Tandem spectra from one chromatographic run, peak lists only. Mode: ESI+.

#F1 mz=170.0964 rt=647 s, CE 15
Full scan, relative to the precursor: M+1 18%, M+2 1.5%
major [above 30% of base peak]: 170.094; 132.067; 129.058; 140.010; 161.925; 120.040; 162.182; 167.991; 165.978; 168.074; 118.893; 152.061; 141.059; 102.988; 145.079; 104.068; 113.153; 143.169

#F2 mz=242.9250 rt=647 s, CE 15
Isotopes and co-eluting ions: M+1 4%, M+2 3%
major [above 30% of base peak]: 130.982; 184.086; 186.127; 127.052; 158.130; 123.082; 161.104; 170.100; 202.109; 173.095; 203.129; 204.137; 163.100; 175.111; 211.058; 229.049; 131.073; 160.086

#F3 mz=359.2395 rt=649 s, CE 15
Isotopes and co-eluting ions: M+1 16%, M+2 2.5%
minor [below 10%]: 253.013; 319.104; 147.092; 213.062; 184.884; 268.298; 331.166; 178.100; 335.774
moderate [10-30%]: 315.138; 288.053; 121.030; 302.334; 192.144
major [above 30% of base peak]: 359.240

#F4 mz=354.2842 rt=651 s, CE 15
moderate [10-30%]: 145.019; 237.860; 313.118; 208.096; 231.766; 198.049; 285.097
major [above 30% of base peak]: 172.850; 312.330; 277.109; 145.832; 247.789

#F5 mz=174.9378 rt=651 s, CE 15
moderate [10-30%]: 133.083; 101.103
major [above 30% of base peak]: 132.056; 138.103; 120.078; 133.064; 132.082; 160.085; 136.017; 135.011; 121.090; 133.076; 136.088

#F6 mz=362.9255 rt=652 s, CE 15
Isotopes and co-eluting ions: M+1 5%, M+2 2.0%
major [above 30% of base peak]: 126.976; 344.028; 104.058; 179.987; 225.104; 170.942; 322.180

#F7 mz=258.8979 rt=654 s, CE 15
major [above 30% of base peak]: 150.104; 170.097; 232.106; 161.104; 146.095; 177.140; 200.150; 219.125; 242.190; 191.079; 136.114; 191.041; 200.107; 203.066

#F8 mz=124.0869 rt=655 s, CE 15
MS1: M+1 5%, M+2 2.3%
major [above 30% of base peak]: 107.060; 115.049; 101.107; 105.986; 105.914; 106.871; 101.122; 105.130; 110.022; 116.905; 119.889; 100.118; 100.966; 102.916

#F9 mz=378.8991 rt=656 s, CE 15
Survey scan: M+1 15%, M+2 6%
major [above 30% of base peak]: 269.854; 129.099; 167.859; 327.183; 325.192; 142.973; 200.866; 339.371; 201.086; 267.333; 198.865; 265.749; 294.327; 368.861; 292.693; 299.169; 294.196; 232.956

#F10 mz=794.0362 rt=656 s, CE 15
major [above 30% of base peak]: 794.025; 658.483; 363.244; 755.392; 582.045; 524.460; 628.103; 250.197; 335.272; 358.031; 556.549; 603.160; 519.345; 290.004; 338.977; 358.250; 630.571; 657.799

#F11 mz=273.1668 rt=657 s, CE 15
minor [below 10%]: 236.140; 191.131; 231.165
moderate [10-30%]: 256.143; 153.056; 187.133; 132.984; 212.238; 172.090; 135.105; 174.126; 237.063
major [above 30% of base peak]: 273.168

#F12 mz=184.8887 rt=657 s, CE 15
major [above 30% of base peak]: 143.980; 148.069; 172.090; 156.078; 149.083; 154.063

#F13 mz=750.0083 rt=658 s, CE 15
major [above 30% of base peak]: 262.202; 520.434; 169.196; 307.150; 358.423; 610.068; 692.116; 734.261; 292.917; 739.981; 432.746; 122.924; 307.971; 182.905; 471.793; 304.026; 491.553; 663.707

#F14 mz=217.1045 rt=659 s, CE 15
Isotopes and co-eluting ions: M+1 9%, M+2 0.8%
major [above 30% of base peak]: 136.087; 174.083; 120.082; 179.116; 201.098; 175.087; 211.112; 202.097; 143.072; 175.096; 177.048

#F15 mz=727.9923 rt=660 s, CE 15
major [above 30% of base peak]: 508.002; 694.928; 535.232; 187.092; 720.480; 320.182; 186.157; 358.273; 444.146; 264.923; 694.433; 341.870; 580.264; 673.498; 673.266; 710.501; 258.896; 458.222

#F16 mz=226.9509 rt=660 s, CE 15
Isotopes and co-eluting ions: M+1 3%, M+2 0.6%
moderate [10-30%]: 142.077; 184.207
major [above 30% of base peak]: 170.099; 130.066; 106.065; 106.040; 126.130; 213.104; 172.090; 145.074; 185.120

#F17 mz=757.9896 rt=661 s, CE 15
major [above 30% of base peak]: 716.966; 226.955; 503.108; 429.088; 720.412; 281.052; 152.025; 583.866; 326.965; 724.929; 412.685; 352.798; 691.516; 642.553; 122.926; 674.510; 473.094; 720.480

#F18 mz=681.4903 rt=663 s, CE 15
moderate [10-30%]: 117.089; 360.778; 541.396; 266.841; 328.804; 188.925
major [above 30% of base peak]: 341.020; 122.925; 650.409; 650.912; 242.925; 429.090; 642.409; 106.950; 681.492; 158.966; 663.458; 663.895

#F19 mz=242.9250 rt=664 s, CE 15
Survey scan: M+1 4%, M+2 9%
moderate [10-30%]: 152.063
major [above 30% of base peak]: 160.086; 172.109; 162.102; 124.087; 132.079; 142.122; 164.142; 173.066; 217.083; 186.130; 143.088; 142.062; 162.112

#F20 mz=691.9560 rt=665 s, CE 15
major [above 30% of base peak]: 539.492; 443.308; 560.343; 306.310; 335.859; 331.942; 268.847; 470.327; 540.780; 360.993; 621.413; 505.347; 610.045; 124.925; 180.002; 401.147; 590.724; 649.090

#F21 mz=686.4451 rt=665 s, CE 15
major [above 30% of base peak]: 619.511; 142.938; 346.824; 529.405; 620.424; 629.312; 342.020; 227.196; 147.108; 540.745; 341.014; 434.325; 344.018; 585.400; 242.929; 446.695; 362.761; 429.306

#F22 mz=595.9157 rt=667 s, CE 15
major [above 30% of base peak]: 543.290; 533.667; 119.943; 314.712; 573.398; 378.013; 174.939; 232.124; 472.348; 495.467; 410.162; 500.750; 110.917; 527.980; 432.243; 520.652; 587.902; 198.181

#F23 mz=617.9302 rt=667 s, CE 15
moderate [10-30%]: 381.201; 431.669; 275.851; 342.007; 513.907; 300.826; 405.739; 133.023; 259.096; 345.980
major [above 30% of base peak]: 362.754; 282.889; 600.470; 384.209; 181.013; 337.737; 559.376; 583.643

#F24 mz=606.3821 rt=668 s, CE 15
moderate [10-30%]: 336.834; 405.096; 359.239; 487.521; 184.888; 180.930; 435.903; 210.069; 318.251; 487.322; 234.073; 321.995
major [above 30% of base peak]: 576.388; 200.863; 281.052; 268.847; 192.041; 221.085

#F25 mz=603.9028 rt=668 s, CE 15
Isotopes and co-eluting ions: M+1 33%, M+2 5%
major [above 30% of base peak]: 576.884; 339.768; 135.002; 420.202; 474.321; 122.923; 334.847; 318.780; 464.982; 554.665; 175.942; 570.847; 262.995; 586.056; 313.267; 553.741; 206.944; 536.625

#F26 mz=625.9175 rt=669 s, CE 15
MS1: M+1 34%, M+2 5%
moderate [10-30%]: 272.933; 376.881; 404.826; 424.430; 499.375
major [above 30% of base peak]: 216.837; 611.538; 447.914; 270.975; 205.097; 200.867; 394.299; 238.102; 472.571; 217.830; 443.185; 322.914; 512.772

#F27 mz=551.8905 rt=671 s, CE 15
major [above 30% of base peak]: 515.279; 448.703; 516.307; 203.139; 468.280; 491.597; 214.757; 226.261; 367.663; 324.034; 359.194; 420.334; 299.341; 118.106; 171.136; 550.253; 133.087; 182.895

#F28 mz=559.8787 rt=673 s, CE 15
moderate [10-30%]: 162.141; 191.004; 174.938; 203.190; 358.738; 368.120; 369.331; 252.944
major [above 30% of base peak]: 122.923; 158.966; 355.128; 226.947; 207.004; 373.191; 227.001; 294.887

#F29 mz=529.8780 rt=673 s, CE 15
moderate [10-30%]: 144.926; 174.939; 191.928; 398.089
major [above 30% of base peak]: 200.863; 218.833; 214.988; 206.222; 305.119; 252.877; 318.116; 242.928; 122.923; 184.891; 306.038; 412.311; 161.020; 193.980

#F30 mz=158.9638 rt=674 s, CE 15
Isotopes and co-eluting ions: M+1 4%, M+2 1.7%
major [above 30% of base peak]: 115.054; 118.070; 130.065; 122.074

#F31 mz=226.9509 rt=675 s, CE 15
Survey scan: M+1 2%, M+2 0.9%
major [above 30% of base peak]: 148.180; 152.981; 126.086; 196.042; 160.978; 180.876; 168.968; 152.922; 155.950; 164.907; 213.960; 189.800; 117.105; 206.134; 185.111; 209.907; 175.125; 209.060

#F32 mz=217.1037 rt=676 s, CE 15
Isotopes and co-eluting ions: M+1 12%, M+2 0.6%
moderate [10-30%]: 162.125
major [above 30% of base peak]: 217.104; 176.104; 136.089; 178.134; 176.115; 192.235; 147.081; 115.054; 158.048; 123.937; 182.003

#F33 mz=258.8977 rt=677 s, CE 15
major [above 30% of base peak]: 118.064; 202.162; 132.057; 144.080; 145.089; 255.803; 221.165; 176.109; 178.099; 219.112; 230.140; 196.061; 103.052; 226.104; 124.076

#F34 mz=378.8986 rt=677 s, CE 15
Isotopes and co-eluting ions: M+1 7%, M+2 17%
major [above 30% of base peak]: 338.110; 282.158; 336.165; 356.815; 177.049; 212.040; 244.841; 133.088; 350.220; 155.083; 211.871

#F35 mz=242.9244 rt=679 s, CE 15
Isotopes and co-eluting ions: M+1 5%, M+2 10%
major [above 30% of base peak]: 180.916; 124.089; 147.079; 201.068; 182.153; 107.061; 178.799; 185.108; 217.163; 174.076; 132.049; 148.086; 107.966; 200.877; 114.013; 160.109; 216.139

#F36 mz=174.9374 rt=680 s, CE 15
major [above 30% of base peak]: 134.066; 144.082; 117.056; 150.095; 159.092; 121.091; 151.056; 130.034; 106.040; 108.068; 131.067; 136.113; 120.080; 132.081; 136.021; 102.034; 134.057

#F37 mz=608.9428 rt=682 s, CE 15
major [above 30% of base peak]: 225.047; 326.961; 327.968; 281.054; 266.999; 355.067; 200.955; 283.262; 416.031; 222.086; 282.052; 171.052; 357.064; 592.588; 307.974; 366.853; 526.413; 200.855

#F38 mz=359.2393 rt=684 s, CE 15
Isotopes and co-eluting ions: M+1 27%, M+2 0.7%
minor [below 10%]: 302.020; 352.849; 119.008; 216.209; 227.109; 277.994; 200.141; 158.965; 240.271; 248.967
moderate [10-30%]: 230.148; 319.111; 105.035; 260.159; 158.015; 302.824; 202.150
major [above 30% of base peak]: 359.236

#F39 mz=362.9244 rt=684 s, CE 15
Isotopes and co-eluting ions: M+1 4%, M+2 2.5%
moderate [10-30%]: 126.978; 210.964; 324.987
major [above 30% of base peak]: 347.197; 229.962; 325.009

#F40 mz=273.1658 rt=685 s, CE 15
moderate [10-30%]: 108.082; 121.078; 132.064; 218.883; 168.081
major [above 30% of base peak]: 273.164; 146.062; 218.106; 137.092; 148.086; 158.092; 149.083; 235.054; 246.073

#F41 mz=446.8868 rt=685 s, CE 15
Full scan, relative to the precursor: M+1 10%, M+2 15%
moderate [10-30%]: 411.818; 432.271; 106.950; 352.739; 108.946; 290.126
major [above 30% of base peak]: 130.969; 174.938; 368.117; 158.964; 172.141; 147.066; 375.195; 336.148; 341.017; 139.942; 339.153; 371.967

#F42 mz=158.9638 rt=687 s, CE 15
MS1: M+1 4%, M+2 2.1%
major [above 30% of base peak]: 121.075; 137.908; 157.091; 143.076; 116.059; 132.064

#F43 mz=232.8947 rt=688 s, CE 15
major [above 30% of base peak]: 115.057; 151.094; 191.151; 146.076; 117.057; 134.097; 158.089; 145.089; 109.077; 218.188; 161.087; 107.057; 127.054; 151.032; 118.064; 175.126; 171.119

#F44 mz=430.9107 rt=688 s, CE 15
moderate [10-30%]: 158.966
major [above 30% of base peak]: 393.294; 184.888; 158.959; 168.985; 231.081; 400.977; 182.891; 384.939; 160.851; 229.075; 393.305; 400.985; 414.406; 384.956; 191.909; 222.909; 264.961

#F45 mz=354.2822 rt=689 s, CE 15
major [above 30% of base peak]: 196.099; 150.054; 315.188; 309.166; 269.111

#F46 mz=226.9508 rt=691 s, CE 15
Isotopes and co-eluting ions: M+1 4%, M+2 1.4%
major [above 30% of base peak]: 145.079; 146.084; 175.106; 213.058; 187.125; 189.111; 134.099; 147.094; 194.095; 145.074; 149.080

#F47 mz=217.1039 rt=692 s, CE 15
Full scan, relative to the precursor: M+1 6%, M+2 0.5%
major [above 30% of base peak]: 146.097; 175.086; 163.034; 148.088; 107.060; 109.075; 200.065; 160.116; 204.075; 136.042; 175.101; 177.152; 217.105; 159.091; 189.067; 109.010; 164.129; 138.095

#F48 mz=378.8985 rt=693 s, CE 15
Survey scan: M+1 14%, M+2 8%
major [above 30% of base peak]: 153.955; 341.196; 158.964; 194.999; 106.053; 283.118; 251.125; 256.131

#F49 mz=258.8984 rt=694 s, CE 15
major [above 30% of base peak]: 105.072; 185.103; 122.093; 161.109; 149.018; 206.168; 208.110; 232.944; 107.072

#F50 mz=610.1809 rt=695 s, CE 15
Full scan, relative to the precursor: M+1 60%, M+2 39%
minor [below 10%]: 326.964; 283.048; 358.063; 149.047; 268.995
moderate [10-30%]: 400.984; 357.067; 610.178; 147.065; 222.084; 282.050; 267.999; 207.030
major [above 30% of base peak]: 355.069; 266.997; 281.051; 221.084; 356.069

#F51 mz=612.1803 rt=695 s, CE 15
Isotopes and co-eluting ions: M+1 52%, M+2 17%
moderate [10-30%]: 400.981; 327.962; 358.064; 402.981; 268.992; 149.063; 223.080; 282.054
major [above 30% of base peak]: 356.069; 357.066; 355.068; 266.997; 221.086; 267.999; 268.997; 401.982; 283.046; 281.053

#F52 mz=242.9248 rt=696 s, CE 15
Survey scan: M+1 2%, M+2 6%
major [above 30% of base peak]: 124.086; 119.089; 122.084; 144.078; 148.083; 143.072; 227.071; 230.143; 170.057; 114.977; 200.098; 200.113; 173.082; 197.098; 199.098; 210.117

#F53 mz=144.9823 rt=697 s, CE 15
major [above 30% of base peak]: 101.041

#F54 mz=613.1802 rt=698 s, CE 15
moderate [10-30%]: 268.992; 493.041; 459.921
major [above 30% of base peak]: 357.067; 268.997; 283.044; 358.064; 355.068; 221.084; 356.070; 267.995; 281.050; 266.998; 328.961; 222.084; 282.051; 402.980; 536.891

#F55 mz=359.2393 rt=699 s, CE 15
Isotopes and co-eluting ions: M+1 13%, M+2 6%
moderate [10-30%]: 215.027; 237.210; 328.978; 269.291; 303.213; 221.913; 327.961; 174.786; 119.084; 236.981; 161.054; 237.112; 297.916
major [above 30% of base peak]: 359.236; 359.243; 327.968; 307.013; 352.404

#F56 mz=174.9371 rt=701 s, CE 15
major [above 30% of base peak]: 123.091; 135.012; 145.084; 164.041; 136.085; 160.086; 116.051; 137.071; 142.065; 142.049; 144.083; 136.022; 134.087; 108.004; 131.073

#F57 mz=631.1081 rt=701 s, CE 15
moderate [10-30%]: 107.084; 122.924; 344.823; 382.736; 232.891; 270.869; 361.181; 497.331; 150.993; 243.036; 299.186; 399.958; 454.997; 334.839; 450.209; 106.951; 174.937
major [above 30% of base peak]: 631.109

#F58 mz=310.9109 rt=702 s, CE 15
major [above 30% of base peak]: 188.028; 207.031; 225.128; 226.215; 255.137; 213.162; 271.164; 243.044; 184.886

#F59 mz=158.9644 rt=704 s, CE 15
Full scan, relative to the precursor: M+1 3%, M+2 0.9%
major [above 30% of base peak]: 133.057; 122.083; 157.090; 107.073; 128.050; 115.053

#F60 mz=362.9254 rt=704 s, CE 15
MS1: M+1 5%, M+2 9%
major [above 30% of base peak]: 251.038; 325.277; 175.108; 166.085; 184.977; 134.051; 234.129; 353.784; 267.221; 347.860; 351.109; 144.091; 262.255; 265.141; 278.187; 278.147

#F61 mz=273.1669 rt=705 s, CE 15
moderate [10-30%]: 166.110
major [above 30% of base peak]: 273.170; 190.132; 124.089; 179.130; 218.130; 189.072; 202.088; 190.107; 216.147; 228.135; 230.136; 245.169

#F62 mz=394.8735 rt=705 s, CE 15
moderate [10-30%]: 216.838; 293.114; 183.101
major [above 30% of base peak]: 335.202; 147.997; 177.116; 201.864; 286.937; 193.139; 219.044; 266.916; 223.994

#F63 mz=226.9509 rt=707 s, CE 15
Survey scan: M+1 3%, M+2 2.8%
major [above 30% of base peak]: 183.154; 104.008; 115.142; 163.211; 122.061; 165.118; 103.054; 122.981; 177.083; 148.093; 161.865; 132.823; 140.061; 208.990; 103.019; 119.074; 113.882; 184.227

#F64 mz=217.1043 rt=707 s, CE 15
major [above 30% of base peak]: 161.110; 217.106; 158.076; 159.080; 182.808; 190.107; 122.071; 109.075; 161.071; 132.082; 143.072; 201.113; 182.911; 157.085

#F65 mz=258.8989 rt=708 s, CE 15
major [above 30% of base peak]: 165.074; 221.162; 163.107; 213.120; 138.100; 148.088; 109.041; 198.146; 125.071; 179.115; 133.077; 135.078; 135.090; 175.124; 204.109; 257.108

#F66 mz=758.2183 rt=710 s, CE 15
minor [below 10%]: 601.090; 417.027; 216.834; 283.048; 255.235
moderate [10-30%]: 221.084; 266.997; 342.017; 758.214; 207.033; 341.011; 181.200; 106.951; 148.962
major [above 30% of base peak]: 281.049; 326.966; 147.067; 282.052

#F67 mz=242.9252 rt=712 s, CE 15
major [above 30% of base peak]: 144.083; 148.098; 158.046; 189.105; 125.831; 159.101; 121.079; 216.136; 133.036; 175.108; 185.121; 186.128; 188.119; 154.062; 139.999; 179.051; 202.074; 124.087

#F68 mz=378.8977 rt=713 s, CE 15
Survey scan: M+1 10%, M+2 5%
moderate [10-30%]: 276.086; 359.890; 142.076; 267.229; 360.179
major [above 30% of base peak]: 352.681; 340.354; 161.110; 357.069; 328.318; 155.042; 274.922; 210.123; 362.178; 340.041; 364.283

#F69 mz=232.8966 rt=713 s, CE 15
moderate [10-30%]: 122.083; 148.113
major [above 30% of base peak]: 204.134; 174.996; 176.141; 178.208; 176.107; 121.089; 133.041; 146.073; 172.156; 156.081

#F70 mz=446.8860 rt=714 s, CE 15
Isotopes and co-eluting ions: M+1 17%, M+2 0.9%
major [above 30% of base peak]: 106.953; 241.880; 343.181; 424.862; 109.100; 106.949; 176.034; 430.093; 200.863; 200.868; 196.934; 274.793; 367.149; 316.124; 216.833; 317.221

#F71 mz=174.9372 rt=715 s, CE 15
major [above 30% of base peak]: 130.062; 146.027; 150.148; 137.110; 121.035; 107.983; 108.004; 133.829; 136.022; 113.944; 171.136; 144.901; 156.825; 119.060; 108.933; 168.188; 104.964; 110.858

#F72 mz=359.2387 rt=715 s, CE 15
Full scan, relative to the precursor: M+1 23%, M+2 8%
minor [below 10%]: 139.817; 194.968
moderate [10-30%]: 158.966; 202.862; 340.171; 269.303; 271.778; 346.147; 270.283; 102.092; 337.086; 302.062; 288.158; 289.272; 315.141; 279.237; 305.684
major [above 30% of base peak]: 359.238

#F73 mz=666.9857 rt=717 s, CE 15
major [above 30% of base peak]: 124.924; 548.038; 122.923; 201.054; 273.938; 417.718; 158.964; 623.291; 184.981; 109.861; 558.296; 226.949; 226.014; 658.612; 226.955; 284.267; 581.290; 519.461

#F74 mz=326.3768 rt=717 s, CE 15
moderate [10-30%]: 268.809
major [above 30% of base peak]: 186.219; 326.379; 184.888; 207.114

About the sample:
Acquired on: Waters SYNAPT G2-S
